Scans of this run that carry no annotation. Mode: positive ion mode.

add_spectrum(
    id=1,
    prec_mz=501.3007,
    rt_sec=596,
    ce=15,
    mz=np.array([102.122,114.979,118.986,152.183,290.356,296.935,357.018,364.919,376.984,422.960,444.257,453.528,479.536,501.301]),
    rel_int=np.array([20,18,17,19,15,17,23,20,15,18,15,20,20,1000])
)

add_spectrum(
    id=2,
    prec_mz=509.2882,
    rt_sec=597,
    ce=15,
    mz=np.array([140.068,227.198,240.082,262.863,283.262,284.263,284.269,286.263,289.058,310.210,329.104,375.193,376.981,479.287]),
    rel_int=np.array([158,79,82,120,1000,116,264,87,91,112,79,100,79,149])
)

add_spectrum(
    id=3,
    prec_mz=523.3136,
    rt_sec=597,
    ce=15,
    mz=np.array([255.055,281.883,283.261,355.137,392.173,395.264,397.168,451.664,457.287,496.813,499.360,503.932,506.384,523.312]),
    rel_int=np.array([96,70,1000,81,89,113,66,74,81,64,74,140,74,772])
)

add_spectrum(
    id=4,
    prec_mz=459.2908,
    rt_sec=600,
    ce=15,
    mz=np.array([126.922,234.208,270.974,355.191,385.413,402.999,403.657,412.073,426.703,432.341,435.254,456.186,459.284,459.293]),
    rel_int=np.array([118,99,101,96,112,137,147,112,140,117,158,105,432,1000])
)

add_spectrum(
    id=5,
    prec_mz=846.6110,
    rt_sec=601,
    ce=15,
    mz=np.array([227.202,283.263,284.263,356.203,579.580,665.627,719.368,753.441,753.916,766.473,804.462,810.993,827.493,842.955]),
    rel_int=np.array([345,1000,415,260,250,339,260,359,302,333,385,307,463,286])
)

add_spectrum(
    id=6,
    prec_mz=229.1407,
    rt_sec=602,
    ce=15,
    mz=np.array([103.974,123.092,127.055,128.049,130.065,134.063,134.093,161.111,174.126,189.115,194.077,196.114,210.943,229.140]),
    rel_int=np.array([228,188,235,204,157,157,204,196,173,330,180,251,180,1000])
)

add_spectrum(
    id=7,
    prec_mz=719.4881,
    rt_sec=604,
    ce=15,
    mz=np.array([194.968,227.200,301.726,311.296,392.275,396.739,426.673,511.025,528.232,557.406,614.722,641.059,655.451,719.488]),
    rel_int=np.array([12,8,9,19,8,8,8,7,7,8,10,8,7,1000])
)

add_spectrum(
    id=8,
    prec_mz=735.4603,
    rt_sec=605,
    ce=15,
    mz=np.array([115.928,317.142,442.904,465.328,505.354,569.107,586.303,617.964,663.268,684.076,700.424,700.913,701.420,724.942]),
    rel_int=np.array([395,420,407,383,383,407,605,444,531,852,1000,877,580,395])
)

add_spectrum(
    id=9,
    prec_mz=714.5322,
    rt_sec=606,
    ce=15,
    mz=np.array([129.104,185.080,228.202,283.264,283.779,284.262,308.734,311.300,317.762,327.104,517.507,526.663,543.299,708.469]),
    rel_int=np.array([215,232,318,1000,215,361,249,378,267,331,335,310,224,464])
)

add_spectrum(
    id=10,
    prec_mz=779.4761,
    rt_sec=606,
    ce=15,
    mz=np.array([482.368,525.287,635.815,700.427,712.945,717.682,735.839,744.446,744.942,744.957,745.442,745.945,769.463,779.468]),
    rel_int=np.array([62,66,68,66,62,85,94,340,115,135,108,68,66,1000])
)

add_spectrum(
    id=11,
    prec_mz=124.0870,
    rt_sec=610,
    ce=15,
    mz=np.array([123.091,124.086,124.276]),
    rel_int=np.array([163,1000,124])
)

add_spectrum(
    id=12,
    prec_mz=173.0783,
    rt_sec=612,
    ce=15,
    mz=np.array([112.098,119.022,125.159,128.899,132.086,134.170,145.073,152.182,154.036,159.104,161.099,163.211,165.036,165.909]),
    rel_int=np.array([417,333,483,464,550,381,733,417,467,317,1000,533,933,533])
)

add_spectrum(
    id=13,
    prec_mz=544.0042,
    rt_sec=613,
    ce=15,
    mz=np.array([134.019,241.244,243.122,319.114,329.756,343.129,344.365,362.759,401.941,412.872,505.010,511.494,518.146,543.998]),
    rel_int=np.array([246,212,212,339,585,365,220,237,271,381,365,305,271,1000])
)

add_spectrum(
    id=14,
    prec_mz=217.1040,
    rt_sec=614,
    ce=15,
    mz=np.array([105.069,106.063,110.085,127.101,131.059,133.102,134.070,153.101,174.099,175.084,176.121,189.101,201.103,203.066]),
    rel_int=np.array([628,686,1000,543,743,829,571,571,771,628,571,686,543,800])
)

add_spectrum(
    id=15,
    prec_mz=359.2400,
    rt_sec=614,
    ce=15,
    mz=np.array([111.045,166.083,199.096,224.117,250.079,278.244,286.109,302.154,334.030,334.084,337.082,340.297,352.151,359.240]),
    rel_int=np.array([25,29,20,19,37,23,19,27,24,33,52,18,22,1000])
)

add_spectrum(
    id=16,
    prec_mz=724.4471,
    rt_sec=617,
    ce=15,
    mz=np.array([232.900,312.736,355.432,424.739,452.766,465.228,651.810,659.766,680.403,694.448,703.071,704.710,724.437,724.448]),
    rel_int=np.array([160,158,171,242,149,255,285,154,290,334,220,198,354,1000])
)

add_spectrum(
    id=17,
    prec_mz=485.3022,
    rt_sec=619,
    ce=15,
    mz=np.array([113.096,126.984,158.963,161.138,216.837,233.082,280.864,294.103,311.133,311.278,328.217,359.109,378.137,469.200]),
    rel_int=np.array([634,561,537,488,878,829,610,854,561,1000,512,756,537,512])
)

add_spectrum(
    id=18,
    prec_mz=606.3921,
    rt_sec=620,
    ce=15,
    mz=np.array([312.877,345.138,353.164,355.071,374.165,403.712,419.382,436.871,443.476,558.712,572.868,588.437,595.810,606.392]),
    rel_int=np.array([8,10,12,8,10,9,9,9,12,9,13,9,9,1000])
)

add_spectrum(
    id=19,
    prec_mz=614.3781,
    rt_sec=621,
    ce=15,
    mz=np.array([122.925,149.021,158.961,216.833,251.262,370.864,404.976,421.328,426.460,534.890,574.230,584.379,592.296,614.381]),
    rel_int=np.array([64,72,90,103,68,68,78,104,68,72,100,362,72,1000])
)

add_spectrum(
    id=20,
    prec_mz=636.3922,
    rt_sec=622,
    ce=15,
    mz=np.array([200.858,227.199,278.710,307.047,449.326,521.283,540.842,573.841,589.590,601.891,610.698,620.124,630.749,636.398]),
    rel_int=np.array([227,1000,477,258,227,250,280,235,280,280,295,386,265,306])
)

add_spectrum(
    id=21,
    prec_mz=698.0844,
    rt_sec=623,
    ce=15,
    mz=np.array([108.916,158.970,220.966,234.137,307.117,310.923,427.138,456.453,493.357,631.173,654.063,654.391,674.056,698.079]),
    rel_int=np.array([97,76,112,81,88,86,86,95,162,140,157,214,135,1000])
)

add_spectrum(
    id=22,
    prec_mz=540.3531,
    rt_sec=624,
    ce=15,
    mz=np.array([133.843,135.001,152.808,199.015,283.221,289.129,373.945,426.511,448.238,467.286,480.582,521.701,526.874,540.353]),
    rel_int=np.array([19,17,17,17,17,19,17,18,19,18,16,16,34,1000])
)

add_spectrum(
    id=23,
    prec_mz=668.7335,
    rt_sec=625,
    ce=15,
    mz=np.array([150.981,283.263,311.294,361.391,610.031,625.365,625.377,637.347,639.391,640.726,646.350,657.715,666.913,668.730]),
    rel_int=np.array([101,166,102,62,73,79,154,60,63,111,89,101,56,1000])
)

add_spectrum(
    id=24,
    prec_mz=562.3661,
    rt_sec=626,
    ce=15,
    mz=np.array([156.988,247.107,259.098,285.107,303.122,360.822,404.822,413.295,422.683,490.650,505.792,517.183,518.843,545.612]),
    rel_int=np.array([613,581,693,629,613,500,484,500,468,452,564,468,1000,532])
)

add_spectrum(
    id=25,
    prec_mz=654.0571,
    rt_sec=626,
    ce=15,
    mz=np.array([122.927,171.931,204.026,227.201,311.291,449.233,453.848,495.756,539.785,592.200,610.364,634.088,646.856,654.062]),
    rel_int=np.array([103,141,184,211,111,105,97,114,161,94,205,129,316,1000])
)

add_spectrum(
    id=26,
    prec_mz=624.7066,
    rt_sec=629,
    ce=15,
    mz=np.array([158.962,200.864,216.840,227.200,251.944,256.244,267.146,377.924,391.654,407.459,487.374,528.885,582.012,624.705]),
    rel_int=np.array([101,106,96,119,81,94,90,115,92,81,120,83,140,1000])
)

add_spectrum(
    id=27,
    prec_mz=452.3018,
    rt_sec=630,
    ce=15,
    mz=np.array([114.895,129.908,200.862,272.965,282.106,284.753,316.768,369.652,385.170,395.297,413.267,414.266,419.419,452.308]),
    rel_int=np.array([1000,596,596,553,553,489,468,851,489,617,766,873,979,489])
)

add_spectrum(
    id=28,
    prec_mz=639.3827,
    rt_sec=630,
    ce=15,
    mz=np.array([150.939,158.966,221.035,242.925,279.763,305.061,311.123,311.300,451.948,544.944,595.352,605.378,634.295,639.382]),
    rel_int=np.array([239,262,203,274,292,161,191,221,191,215,173,274,191,1000])
)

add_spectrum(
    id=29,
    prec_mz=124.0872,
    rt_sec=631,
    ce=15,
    mz=np.array([111.653,124.088]),
    rel_int=np.array([92,1000])
)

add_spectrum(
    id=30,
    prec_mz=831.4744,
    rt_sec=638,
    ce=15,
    mz=np.array([190.926,227.199,228.200,311.287,500.197,546.831,556.359,613.380,681.785,729.520,793.484,801.479,822.454,831.470]),
    rel_int=np.array([85,83,93,171,123,93,93,158,95,145,195,110,113,1000])
)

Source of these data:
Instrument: Waters SYNAPT G2-S
